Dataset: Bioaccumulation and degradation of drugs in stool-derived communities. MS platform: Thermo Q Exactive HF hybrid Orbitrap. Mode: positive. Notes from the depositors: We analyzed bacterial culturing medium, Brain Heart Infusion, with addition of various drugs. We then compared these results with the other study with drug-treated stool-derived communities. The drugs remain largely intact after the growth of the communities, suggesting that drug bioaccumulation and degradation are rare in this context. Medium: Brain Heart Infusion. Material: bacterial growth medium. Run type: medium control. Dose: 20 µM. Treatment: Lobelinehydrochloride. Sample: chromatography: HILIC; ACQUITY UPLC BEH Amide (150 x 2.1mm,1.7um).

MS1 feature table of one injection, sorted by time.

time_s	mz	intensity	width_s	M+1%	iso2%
21	332.9108	8.4e5	3	-	-
21	548.5035	4.7e5	1	-	-
21	108.5177	4.7e5	1	-	-
21	125.9724	4.3e5	5	-	-
21	708.5118	4.3e5	2	-	-
21	163.9906	3.7e5	3	-	-
21	60.0449	1.6e6	2	-	-
21	692.3454	1.2e6	1	41	67
21	536.1655	8.8e5	2	48	34
21	663.4538	6.9e5	2	44	-
22	680.4806	1.2e6	2	43	-
22	61.0402	1.2e6	4	-	-
22	129.9587	7.8e5	6	-	-
22	207.1241	5.1e5	3	-	-
22	400.8452	4.7e5	3	-	-
22	419.3154	4.5e5	3	-	-
22	152.9950	3.9e5	6	-	-
22	654.3321	3.9e5	2	-	-
22	160.9646	3.6e5	3	-	-
22	391.2841	3.4e5	3	-	-
22	488.1941	1.5e6	2	-	-
22	110.5220	1.3e6	3	-	-
22	119.0858	1.2e6	2	-	-
22	279.1592	8.1e5	4	-	-
22	201.9910	8.0e5	3	-	-
22	433.8192	6.9e5	3	-	-
22	490.1917	6.3e5	2	-	-
22	475.3109	5.2e5	2	-	-
22	660.5778	3.5e5	2	-	-
22	70.0656	3.3e5	4	-	-
23	605.3919	1.9e6	2	40	-
23	313.1436	1.6e6	15	-	-
23	358.2013	1.6e6	2	23	-
23	222.1699	1.1e6	2	-	-
23	477.3651	6.7e5	2	-	-
23	91.0546	6.0e5	3	-	-
23	602.4267	5.2e5	2	-	-
23	338.3418	3.5e6	2	24	-
23	177.1122	2.5e6	1	-	-
23	205.1435	1.9e6	2	-	-
23	207.1380	1.1e6	2	-	-
23	367.2302	9.9e5	2	-	-
23	220.1697	7.9e5	3	-	-
23	226.1801	7.7e5	1	-	-
23	158.1540	7.5e5	6	-	-
23	585.4007	6.1e5	2	-	-
23	135.0805	5.8e5	2	-	-
23	537.5355	4.5e5	4	-	-
23	399.2241	3.5e5	2	-	-
23	220.1333	3.3e5	2	-	-
23	559.1652	3.9e6	2	32	15
23	600.1920	3.6e6	2	32	24
23	179.1543	2.3e6	2	-	-
23	213.1387	1.7e6	2	13	-
23	239.1278	1.2e6	2	-	-
23	393.2198	5.4e5	2	-	-
23	421.2509	4.5e5	2	-	-
23	557.1698	4.1e5	2	-	-
23	380.3370	4.0e5	2	-	-
23	188.1282	3.6e5	2	-	-
24	172.9564	3.4e6	2	-	-
24	359.3157	2.3e6	2	23	-
24	130.0500	2.0e6	2	-	-
24	454.2617	2.0e6	2	27	-
24	592.3897	1.9e6	2	-	-
24	500.2671	1.6e6	2	-	-
24	248.1477	1.4e6	2	30	-
24	217.1071	1.1e6	2	-	-
24	381.2975	1.1e6	1	-	-
24	188.0005	9.6e5	2	-	-
24	175.1189	9.2e5	6	-	-
24	199.9753	8.3e5	2	-	-
24	163.0754	8.1e5	2	-	-
24	64.0163	7.8e5	3	-	-
24	165.1388	6.8e5	2	-	-
24	131.9299	3.9e5	3	-	-
24	639.2723	3.8e5	2	-	-
24	598.1962	3.7e5	2	-	-
24	245.1649	4.5e6	2	19	-
24	331.2845	3.8e6	2	24	-
24	222.1852	3.0e6	2	-	-
24	234.1322	2.7e6	2	24	-
24	426.2302	2.4e6	2	-	-
24	358.2439	2.2e6	2	-	-
24	472.2358	1.9e6	2	-	-
24	250.1647	1.4e6	2	-	-
24	135.0918	1.4e6	2	-	-
24	226.0121	1.3e6	6	-	-
24	174.9533	1.0e6	2	-	-
24	313.2738	9.7e5	2	-	-
24	151.1230	8.9e5	2	-	-
24	213.9830	8.8e5	2	-	-
24	147.1128	8.3e5	4	-	-
24	178.1226	8.2e5	2	-	-
24	376.3422	7.6e5	2	-	-
24	529.1389	6.1e5	2	-	-
24	148.0604	5.2e5	8	-	-
25	345.2636	4.5e6	2	-	-
25	373.2949	4.2e6	2	-	-
25	572.1606	4.1e6	2	33	25
25	395.2770	3.9e6	1	-	-
25	311.1852	2.3e6	1	-	-
25	401.2401	1.8e6	1	-	-
25	348.3110	1.7e6	2	-	-
25	306.2170	1.1e6	2	-	-
25	164.1071	1.0e6	2	-	-
25	369.2459	9.6e5	2	-	-
25	150.0914	8.9e5	3	-	-
25	182.9775	7.1e5	6	-	-
25	228.0075	5.2e5	7	-	-
25	341.9238	4.4e5	13	-	-
25	206.1176	3.4e5	3	-	-
25	73.0653	3.9e6	2	-	-
25	151.0754	2.0e6	1	-	-
25	228.1959	1.9e6	2	-	-
25	218.1176	1.6e6	1	-	-
25	251.1853	1.4e6	2	-	-
25	146.0600	1.4e6	1	-	-
25	229.1336	1.4e6	2	-	-
25	119.0857	1.2e6	1	-	-
25	194.1176	1.1e6	2	-	-
25	236.1281	1.0e6	2	-	-
25	117.0912	1.0e6	3	-	-
25	133.0649	9.6e5	2	-	-
25	105.0701	7.9e5	2	-	-
25	148.0757	6.6e5	3	-	-
25	182.9975	3.9e5	4	-	-
25	101.0600	3.4e5	5	-	-
25	172.1332	3.4e5	7	-	-
25	200.9958	4.1e6	12	-	-
25	193.1699	3.8e6	2	-	-
25	111.0205	2.9e6	6	-	-
25	207.1857	2.9e6	1	-	-
25	224.0117	2.9e6	6	-	-
25	138.0914	2.9e6	2	-	-
25	218.1539	2.6e6	2	-	-
25	95.0608	1.9e6	2	-	-
25	368.1275	1.8e6	2	-	-
25	223.9884	1.8e6	13	-	-
25	422.3469	1.6e6	2	-	-
25	184.1332	1.4e6	2	-	-
25	166.1228	1.1e6	2	-	-
25	216.1384	1.1e6	2	-	-
25	140.0707	1.1e6	3	-	-
25	195.1492	1.1e6	2	-	-
25	219.1128	1.1e6	2	-	-
25	112.0182	1.0e6	3	-	-
25	242.2844	1.0e6	1	-	-
25	253.1547	1.0e6	3	-	-
25	196.1333	9.8e5	3	-	-
25	267.1702	9.5e5	2	-	-
25	130.1591	9.3e5	3	-	-
25	350.0997	9.2e5	2	-	-
25	152.1070	8.7e5	3	-	-
25	342.1809	8.7e5	2	-	-
25	215.1180	8.3e5	2	-	-
25	256.1589	8.3e5	2	-	-
25	241.0972	7.7e5	2	-	-
25	242.1389	7.1e5	2	-	-
25	208.0967	6.7e5	2	-	-
25	248.1394	6.2e5	2	-	-
25	223.1441	5.9e5	3	-	-
25	116.1073	5.6e5	2	-	-
25	222.1124	5.5e5	3	-	-
25	196.0478	5.2e5	3	-	-
25	97.0651	5.2e5	2	-	-
25	191.1179	4.9e5	4	-	-
25	221.1283	4.8e5	2	-	-
25	185.9832	4.6e5	6	-	-
25	202.1228	4.5e5	9	-	-
25	208.1334	4.3e5	2	-	-
25	257.1286	3.9e5	4	-	-
26	84.8026	4.2e6	2	-	-
26	89.5071	3.9e6	2	-	-
26	181.1335	3.6e6	2	-	-
26	110.5220	2.9e6	2	-	-
26	210.1125	2.8e6	5	-	-
26	326.9199	2.7e6	2	-	-
26	84.8042	2.7e6	2	-	-
26	227.1753	2.5e6	2	-	-
26	96.0811	2.5e6	2	-	-
26	116.1436	2.5e6	2	-	-
26	430.2005	2.3e6	2	-	-
26	193.1336	2.2e6	2	-	-
26	213.1598	2.2e6	2	-	-
26	359.8193	2.1e6	2	-	-
26	393.1214	2.1e6	2	-	-
26	354.1121	2.0e6	2	-	-
26	433.8184	1.8e6	2	-	-
26	285.8932	1.7e6	2	-	-
26	207.1128	1.6e6	3	-	-
26	336.4752	1.5e6	2	-	-
26	356.2550	1.5e6	2	-	-
26	209.1285	1.4e6	13	-	-
26	179.1179	1.4e6	3	-	-
26	168.1020	1.3e6	8	-	-
26	178.0862	1.3e6	3	-	-
26	261.1601	1.3e6	2	-	-
26	169.9773	1.2e6	7	-	-
26	170.1176	1.2e6	3	-	-
26	102.0916	1.1e6	3	-	-
26	166.0975	1.1e6	3	-	-
26	405.8244	1.1e6	2	-	-
26	246.8630	1.0e6	2	-	-
26	317.2070	1.0e6	2	-	-
26	418.2342	1.0e6	2	-	-
26	136.0758	1.0e6	3	-	-
26	274.2741	9.9e5	2	-	-
26	196.0969	9.8e5	8	-	-
26	327.9186	9.7e5	2	-	-
26	107.5176	8.9e5	2	-	-
26	301.2122	8.9e5	2	-	-
26	247.1441	8.7e5	2	-	-
26	311.0692	8.7e5	2	-	-
26	230.1176	8.7e5	2	-	-
26	77.9993	8.6e5	1	-	-
26	219.1743	8.3e5	1	-	-
26	201.1022	7.9e5	2	-	-
26	303.9041	7.8e5	2	-	-
26	83.0608	7.1e5	3	-	-
26	190.0862	7.0e5	3	-	-
26	183.9832	6.9e5	2	-	-
26	173.0920	6.7e5	2	-	-
26	122.0602	6.6e5	3	-	-
26	205.0172	6.5e5	2	-	-
26	407.8250	6.3e5	2	-	-
26	283.1650	6.0e5	2	-	-
26	286.8916	5.7e5	2	-	-
26	183.1493	5.7e5	3	-	-
26	94.0655	5.7e5	3	-	-
26	237.1234	5.4e5	9	-	-
26	202.9962	5.2e5	7	-	-
26	177.1022	4.9e5	6	-	-
26	168.0654	4.9e5	3	-	-
26	252.1708	4.4e5	2	-	-
26	236.1391	4.3e5	2	-	-
26	179.0815	4.2e5	2	-	-
26	134.0600	3.2e5	3	-	-
26	231.1128	2.6e6	3	-	-
26	453.3070	1.1e6	2	-	-
26	182.1176	1.0e6	5	-	-
26	332.9112	9.6e5	2	-	-
26	379.1065	9.5e5	4	-	-
26	120.0810	9.3e5	10	-	-
26	186.1125	8.1e5	5	-	-
26	88.0761	7.6e5	6	-	-
26	154.1227	5.8e5	2	-	-
26	61.2824	5.5e5	2	-	-
26	343.0583	5.4e5	2	-	-
26	314.1470	4.6e5	11	-	-
26	212.1415	4.2e5	2	-	-
26	160.0969	4.1e5	2	-	-
26	124.0395	3.9e5	7	-	-
26	161.0710	3.3e5	8	-	-
27	183.1129	3.6e6	6	-	-
27	386.0796	3.2e6	2	16	-
27	61.2815	8.2e5	2	-	-
27	146.0813	7.6e5	2	-	-
27	170.0812	6.3e5	8	-	-
27	126.0551	6.0e5	6	-	-
27	169.1337	4.8e5	4	-	-
27	136.0216	4.6e5	9	-	-
27	205.0972	3.6e5	4	-	-
27	370.0521	2.3e6	3	15	-
27	158.0813	1.5e6	8	-	-
27	107.0528	9.7e5	6	-	-
27	130.0864	8.2e5	9	-	-
27	311.1964	7.5e5	2	-	-
27	160.0757	6.7e5	3	-	-
27	127.0868	6.3e5	3	-	-
27	193.0973	6.2e5	5	-	-
27	189.1023	5.3e5	3	-	-
27	91.0216	4.2e5	4	-	-
27	187.1077	3.8e5	5	-	-
27	270.1241	3.1e5	5	-	-
27	122.0966	3.6e6	4	-	-
27	188.0930	2.0e6	3	-	-
27	108.0810	2.0e6	2	-	-
27	133.0762	1.7e6	2	-	-
27	151.0866	1.7e6	7	-	-
27	124.0758	1.6e6	4	-	-
27	300.1706	8.1e5	2	-	-
27	192.1131	7.7e5	6	-	-
27	267.1106	4.2e5	3	-	-
27	240.1231	4.1e5	6	-	-
27	100.1124	3.9e5	7	-	-
27	174.0762	3.9e5	6	-	-
28	220.1445	2.3e6	3	-	-
28	188.0741	1.4e6	7	-	-
28	90.0553	1.3e6	15	-	-
28	140.1070	7.8e5	3	-	-
28	286.1551	6.7e5	3	-	-
28	318.8869	6.5e5	3	-	-
28	427.0620	5.8e5	3	-	-
28	336.0846	4.9e5	4	-	-
28	410.1712	4.1e5	7	-	-
28	128.0708	2.5e6	7	8	-
28	385.9257	1.8e6	4	-	-
28	120.0446	1.1e6	4	-	-
28	201.9910	7.5e5	4	-	-
28	212.1007	3.6e5	2	-	-
28	74.0969	4.1e6	7	-	-
28	281.0220	3.0e6	5	14	12
28	255.0765	2.3e6	2	-	-
28	138.0550	1.9e6	7	-	-
28	192.1019	8.7e5	10	-	-
28	338.3418	4.7e5	6	-	-
28	104.0709	4.0e5	7	-	-
28	147.0917	3.7e5	6	-	-
29	239.9954	2.7e6	5	7	-
29	233.1034	1.5e6	6	-	-
29	215.0850	1.3e6	7	-	-
29	315.1915	1.1e6	2	-	-
29	228.1231	1.1e6	4	-	-
29	201.1235	8.7e5	6	-	-
29	384.3474	5.9e5	10	-	-
29	276.1233	4.5e5	2	-	-
29	239.0114	4.2e5	5	-	-
29	121.9663	3.3e5	5	-	-
29	354.2387	1.1e6	3	-	-
29	327.1916	1.0e6	3	-	-
29	230.1750	7.4e5	2	-	-
29	115.0949	3.8e5	5	-	-
29	265.0146	3.5e5	4	-	-
30	301.1758	1.6e6	3	23	-
30	216.1594	8.5e5	2	-	-
30	297.0533	7.2e5	6	-	-
30	442.9834	5.2e5	3	-	-
30	246.1127	3.2e5	4	-	-
30	127.0391	3.2e5	4	-	-
30	197.0009	4.3e6	3	-	-
30	86.0968	2.1e6	14	-	-
30	199.0011	9.2e5	3	-	-
30	303.0426	9.2e5	3	-	-
30	407.9464	5.3e5	5	-	-
30	173.9849	5.1e5	2	-	-
30	565.5667	3.2e5	7	-	-
30	155.9743	1.3e6	3	-	-
30	199.1886	1.0e6	14	-	-
30	264.1595	6.4e5	3	-	-
30	214.1439	4.5e5	3	-	-
30	262.1075	3.6e5	3	-	-
31	164.0706	2.9e6	7	-	-
31	111.0205	1.6e6	4	-	-
31	206.1289	9.0e5	6	-	-
31	99.5126	3.8e5	4	-	-
31	70.0657	3.2e5	7	-	-
31	124.0871	3.5e6	13	8	-
31	197.1730	2.3e6	118	-	-
31	144.1020	2.2e6	5	-	-
31	287.1602	6.7e5	4	-	-
31	326.2076	5.5e5	3	-	-
31	207.1242	4.8e5	5	-	-
31	99.0141	4.4e5	4	-	-
31	156.1384	4.1e5	3	-	-
31	133.1054	4.1e5	7	-	-
31	258.1339	3.6e5	4	-	-
31	414.2601	3.4e5	2	-	-
31	82.0656	3.4e5	6	-	-
32	162.0663	4.3e6	5	11	-
32	356.2546	3.9e6	3	19	-
32	166.0863	2.5e6	12	-	-
32	326.0799	2.2e6	6	-	-
32	271.2017	2.2e6	3	15	-
32	185.1285	2.0e6	4	-	-
32	155.0816	2.0e6	6	-	-
32	121.0762	1.9e6	5	-	-
32	398.2288	1.3e6	2	-	-
32	166.0976	1.2e6	3	-	-
32	291.1704	9.8e5	3	-	-
32	212.1282	8.6e5	3	-	-
32	109.0226	6.7e5	5	-	-
32	158.1177	6.4e5	5	-	-
32	112.0182	5.4e5	5	-	-
32	163.0866	4.3e5	4	-	-
32	367.1065	4.1e5	5	-	-
32	137.0710	3.8e5	6	-	-
32	335.1598	3.7e5	4	-	-
32	373.9622	3.7e5	2	-	-
32	335.1967	3.4e5	3	-	-
32	484.1201	3.1e5	4	-	-
32	257.1861	4.4e6	3	14	-
32	236.1283	2.2e6	3	13	-
32	188.1282	2.2e6	3	-	-
32	285.1443	2.2e6	3	-	-
32	116.0708	1.6e6	8	-	-
32	239.1391	1.5e6	3	-	-
32	275.1391	1.4e6	4	23	-
32	98.0604	1.3e6	5	-	-
32	312.0642	1.0e6	2	-	-
32	300.1345	9.4e5	3	-	-
32	343.2230	9.3e5	2	-	-
32	299.1603	7.9e5	3	-	-
32	390.2388	7.7e5	3	-	-
32	279.1704	7.7e5	2	-	-
32	211.1079	7.5e5	4	-	-
32	324.1919	7.4e5	2	-	-
32	273.1447	6.8e5	3	-	-
32	289.1759	6.6e5	3	-	-
32	116.0821	6.3e5	3	-	-
